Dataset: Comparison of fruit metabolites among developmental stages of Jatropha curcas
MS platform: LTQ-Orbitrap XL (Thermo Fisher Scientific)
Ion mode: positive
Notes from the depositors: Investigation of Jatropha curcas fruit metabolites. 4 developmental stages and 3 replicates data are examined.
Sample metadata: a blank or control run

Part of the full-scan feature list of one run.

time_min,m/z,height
31.87,185.117,6.7e4
31.87,235.175,5.8e4
31.87,287.204,5.5e4
31.87,431.255,3.8e4
31.87,203.128,3.6e4
31.87,556.941,1.8e4
31.91,301.183,4.5e4
31.91,415.198,4.3e4
31.91,354.336,2.0e4
31.91,350.236,1.9e4
31.94,171.138,5.4e4
31.94,272.176,1.7e4
31.97,360.150,4.0e4
31.97,337.274,3.5e4
31.97,336.220,2.6e4
31.97,362.272,2.1e4
31.97,198.947,1.7e4
31.97,280.162,1.6e4
32.00,267.195,6.3e4
32.00,235.169,4.3e4
32.00,330.264,3.0e4
32.00,1080.552,2.0e4
32.00,136.022,1.9e4
32.00,471.248,1.9e4
32.00,187.133,1.8e4
32.00,213.167,1.7e4
32.03,235.191,2.3e4
32.03,1080.886,1.9e4
32.03,343.230,1.7e4
32.06,821.406,3.8e4
32.06,276.144,2.6e4
32.06,288.217,2.0e4
32.06,229.143,2.0e4
32.09,235.175,7.2e4
32.13,235.185,6.7e4
32.13,297.082,1.8e4
32.16,342.227,5.5e4
32.16,527.154,3.8e4
32.16,171.102,2.7e4
32.16,420.277,1.8e4
32.16,307.191,1.7e4
32.22,370.259,2.2e4
32.22,157.159,1.7e4
32.25,309.987,1.7e4
32.28,274.274,3.0e4
32.28,722.423,1.7e4
32.32,285.206,2.1e4
32.32,265.252,1.9e4
32.32,485.208,1.9e4
32.32,535.939,1.7e4
32.32,260.185,1.7e4
32.35,243.159,2.7e4
32.38,450.269,5.1e4
32.38,470.357,2.0e4
32.38,283.227,2.0e4
32.38,268.271,1.8e4
32.38,288.217,1.7e4
32.44,230.248,7.1e4
32.44,558.585,1.7e4
32.47,104.107,1.7e4
32.50,201.148,1.9e4
32.50,388.251,1.7e4
32.50,301.285,1.6e4
32.50,343.303,1.6e4
32.54,380.042,2.2e4
32.54,364.233,1.9e4
32.54,215.128,1.8e4
32.57,553.929,1.9e4
32.60,378.248,4.1e4
32.60,116.143,2.2e4
32.60,188.723,1.8e4
32.63,368.264,3.3e4
32.63,252.181,2.6e4
32.63,378.046,2.3e4
32.63,316.285,2.2e4
32.63,612.208,1.6e4
32.66,232.191,2.5e4
32.66,535.604,1.8e4
32.69,409.201,5.1e4
32.69,376.259,2.2e4
32.69,365.193,1.7e4
32.69,229.142,1.7e4
32.72,208.191,7.5e4
32.72,236.222,2.9e4
32.72,269.175,2.4e4
32.72,556.942,2.1e4
32.76,404.246,3.6e4
32.76,425.175,2.9e4
32.76,419.191,1.9e4
32.76,265.180,1.7e4
32.82,173.154,5.5e4
32.82,277.216,2.8e4
32.82,259.238,2.6e4
32.82,333.209,2.4e4
32.82,720.408,2.1e4
32.82,350.217,2.0e4
32.82,391.251,1.6e4
32.85,322.186,2.6e4
32.85,176.013,2.0e4
32.88,835.410,2.7e4
32.88,364.233,1.9e4
32.92,235.176,7.5e4
32.92,405.286,2.1e4
32.92,229.143,1.8e4
32.92,419.442,1.7e4
32.92,271.190,1.7e4
32.95,281.211,1.6e4
32.98,286.958,3.2e4
32.98,396.226,3.2e4
32.98,288.289,2.2e4
32.98,211.206,1.8e4
32.98,470.357,1.7e4
32.98,337.235,1.7e4
33.01,284.961,3.7e4
33.01,173.165,2.6e4
33.01,221.074,2.3e4
33.01,415.699,1.6e4
33.07,244.263,2.7e4
33.07,264.189,2.6e4
33.07,188.107,2.3e4
33.07,1080.552,2.2e4
33.07,433.309,1.7e4
33.10,129.091,3.1e4
33.13,230.161,2.9e4
33.13,212.118,1.8e4
33.17,280.212,7.2e4
33.17,285.167,3.7e4
33.17,308.243,3.3e4
33.17,294.227,1.8e4
33.17,406.335,1.7e4
33.20,329.232,2.4e4
33.23,155.143,4.5e4
33.23,264.199,2.7e4
33.23,286.191,2.3e4
33.23,354.319,1.8e4
33.26,265.180,2.0e4
33.29,469.354,5.5e4
33.29,552.355,2.8e4
33.29,577.155,1.9e4
33.29,822.409,1.6e4
33.32,360.238,4.4e4
33.32,1080.887,1.6e4
33.32,365.193,1.6e4
33.35,378.044,2.3e4
33.39,344.243,3.0e4
33.39,307.990,1.9e4
33.39,328.321,1.6e4
33.39,314.222,1.6e4
33.42,235.175,5.8e4
33.42,235.191,2.3e4
33.42,374.290,2.1e4
33.42,346.285,1.9e4
33.45,396.226,5.3e4
33.45,415.449,3.1e4
33.45,339.196,2.1e4
33.48,304.285,5.5e4
33.48,301.219,4.5e4
33.48,210.185,3.9e4
33.48,880.287,2.3e4
33.48,225.221,1.9e4
33.48,208.162,1.6e4
33.51,375.256,6.4e4
33.51,259.172,5.9e4
33.51,557.165,5.3e4
33.51,728.450,2.1e4
33.54,241.162,2.8e4
33.54,283.209,1.6e4
33.57,288.290,7.4e4
33.57,233.132,2.0e4
33.57,159.084,1.9e4
33.61,244.263,5.1e4
33.67,257.175,1.9e4
33.67,271.189,1.9e4
33.67,308.109,1.9e4
33.67,553.930,1.8e4
33.67,224.118,1.7e4
33.67,289.201,1.6e4
33.67,201.185,1.6e4
33.70,317.214,5.1e4
33.73,421.318,1.8e4
33.76,353.215,4.8e4
33.76,433.309,2.2e4
33.76,324.290,2.1e4
33.76,316.285,1.8e4
33.79,239.128,3.7e4
33.79,311.204,2.0e4
33.79,141.127,1.8e4
33.82,414.215,3.0e4
33.82,249.170,2.3e4
33.82,301.201,1.7e4
33.85,558.585,2.3e4
33.85,226.155,2.0e4
33.85,123.117,1.9e4
33.85,365.105,1.6e4
33.88,102.093,3.0e4
33.91,551.853,5.8e4
33.91,266.196,3.4e4
33.91,442.293,2.5e4
33.91,370.259,1.9e4
33.91,626.279,1.9e4
33.91,350.236,1.8e4
33.91,359.225,1.8e4
33.91,307.191,1.6e4
33.94,406.298,6.3e4
33.94,342.227,6.0e4
33.94,392.285,5.2e4
33.94,315.199,4.4e4
33.94,419.302,2.6e4
33.94,300.207,2.0e4
33.94,188.724,2.0e4
33.94,291.196,1.7e4
33.97,306.209,3.5e4
33.97,378.045,2.7e4
33.97,1080.552,2.0e4
33.97,215.164,2.0e4
34.00,1132.739,2.0e4
34.00,349.198,1.8e4
34.00,311.165,1.6e4
34.03,325.201,2.5e4
34.03,243.195,1.7e4
34.06,720.408,1.7e4
34.10,256.263,4.7e4
34.10,289.183,1.8e4
34.13,269.193,2.8e4
34.13,271.190,2.2e4
34.13,360.274,1.9e4
34.13,378.024,1.7e4
34.16,155.143,4.7e4
34.16,309.987,2.1e4
34.16,172.063,1.8e4
34.16,1080.886,1.6e4
34.19,425.175,1.9e4
34.22,227.125,5.2e4
34.22,409.201,3.5e4
34.22,393.207,2.7e4
34.22,427.191,2.4e4
34.22,139.112,2.4e4
34.22,171.101,2.1e4
34.22,173.154,1.9e4
34.22,1121.733,1.9e4
34.28,360.264,6.2e4
34.28,205.086,5.1e4
34.28,235.170,3.6e4
34.28,365.105,2.0e4
34.32,399.253,2.8e4
34.32,271.189,1.7e4
34.35,277.216,2.1e4
34.35,405.286,1.9e4
34.35,392.264,1.9e4
34.35,434.293,1.7e4
34.35,188.731,1.7e4
34.38,435.250,3.1e4
34.41,334.222,2.8e4
34.41,1104.705,2.2e4
34.41,408.259,2.1e4
34.41,299.185,1.8e4
34.41,224.117,1.6e4
34.44,404.282,6.9e4
34.44,225.185,5.6e4
34.44,534.936,4.0e4
34.44,556.607,3.0e4
34.44,235.189,2.3e4
34.44,339.178,2.2e4
34.47,235.175,4.9e4
34.47,211.206,1.6e4
34.50,419.191,1.8e4
34.57,235.186,5.6e4
34.57,235.169,3.4e4
34.57,535.605,2.9e4
34.57,116.143,1.8e4
34.57,813.619,1.6e4
34.63,300.217,2.6e4
34.63,391.251,2.1e4
34.66,189.148,7.2e4
34.66,407.256,6.7e4
34.66,224.067,3.2e4
34.72,225.060,5.6e4
34.72,425.266,2.6e4
34.72,378.045,2.3e4
34.72,184.112,2.0e4
34.72,198.950,1.7e4
34.75,185.154,6.9e4
34.75,360.274,3.6e4
34.75,734.387,2.2e4
34.78,265.252,2.0e4
34.78,203.164,1.7e4
34.78,1361.763,1.6e4
34.84,242.284,5.8e4
34.84,260.222,5.3e4
34.84,426.288,3.2e4
34.84,243.159,2.5e4
34.84,526.314,1.7e4
34.88,211.206,1.7e4
34.91,352.252,3.4e4
34.91,257.081,2.2e4
34.94,210.185,2.8e4
34.97,509.287,5.3e4
34.97,223.133,3.7e4
34.97,380.042,2.4e4
35.00,398.241,3.3e4
35.00,556.941,1.9e4
35.00,230.175,1.8e4
35.03,704.413,2.9e4
35.03,298.274,2.1e4
35.03,1080.551,1.9e4
35.06,426.306,1.8e4
35.09,235.168,3.2e4
35.12,215.164,2.3e4
35.16,263.185,3.2e4
35.16,280.212,2.3e4
35.16,351.193,2.0e4
35.16,365.193,1.8e4
35.19,296.230,3.4e4
35.19,253.180,3.1e4
35.19,358.295,2.9e4
35.19,344.279,1.7e4
35.22,283.190,3.1e4
35.25,232.133,7.0e4
35.25,346.259,5.1e4
35.25,535.604,2.5e4
35.25,298.246,2.1e4
35.25,330.290,1.8e4
35.25,372.228,1.7e4
35.25,351.198,1.7e4
35.25,810.889,1.7e4
35.28,378.045,2.1e4
35.31,297.082,2.1e4
35.31,376.048,1.6e4
35.38,192.138,5.9e4
35.38,408.277,5.8e4
35.38,158.154,2.3e4
35.38,374.290,1.7e4
35.41,374.244,3.3e4
35.41,362.308,3.0e4
35.41,207.104,2.9e4
35.41,354.319,2.5e4
35.41,201.149,1.9e4
35.41,339.196,1.8e4
35.44,389.235,2.1e4
35.44,751.548,2.0e4
35.44,225.221,1.7e4
35.47,183.102,1.9e4
35.47,102.093,1.8e4
35.47,558.585,1.6e4
35.50,322.274,5.8e4
35.50,443.233,3.4e4
35.50,577.886,2.0e4
35.53,359.225,2.5e4
35.53,577.155,1.7e4
35.56,318.300,5.7e4
35.56,171.102,1.8e4
35.59,255.159,4.5e4
35.59,431.293,2.8e4
35.59,286.249,2.4e4
35.59,229.193,2.0e4
35.59,272.186,1.9e4
35.59,570.826,1.8e4
35.62,331.230,5.4e4
35.62,259.238,2.9e4
35.62,298.274,1.8e4
35.62,228.184,1.7e4
35.65,211.169,6.3e4
35.65,451.282,3.7e4
35.65,378.044,2.3e4
35.68,228.201,4.8e4
35.68,228.192,3.8e4
35.68,255.177,3.2e4
35.68,477.366,1.9e4
35.68,346.249,1.8e4
35.71,266.152,7.3e4
35.71,273.188,6.8e4
35.71,228.190,3.8e4
35.71,193.159,2.9e4
35.71,249.192,2.5e4
35.71,728.450,1.7e4
35.71,365.193,1.6e4
35.74,175.133,5.6e4
35.74,235.169,4.0e4
35.74,244.177,2.5e4
35.74,198.948,2.3e4
35.74,556.941,2.1e4
35.74,413.194,2.0e4
35.74,283.227,2.0e4
35.74,379.287,1.9e4
35.74,316.238,1.8e4
35.77,541.949,3.4e4
35.77,338.222,2.7e4
35.77,249.216,2.5e4
35.77,210.185,2.1e4
35.77,309.987,1.9e4
35.77,282.251,1.6e4
35.77,708.408,1.6e4
35.80,251.212,5.8e4
35.80,419.191,2.7e4
35.80,1346.418,2.5e4
35.83,268.238,2.7e4
35.83,577.790,1.6e4
35.86,358.295,2.4e4
35.86,285.206,2.1e4
35.86,826.911,1.7e4
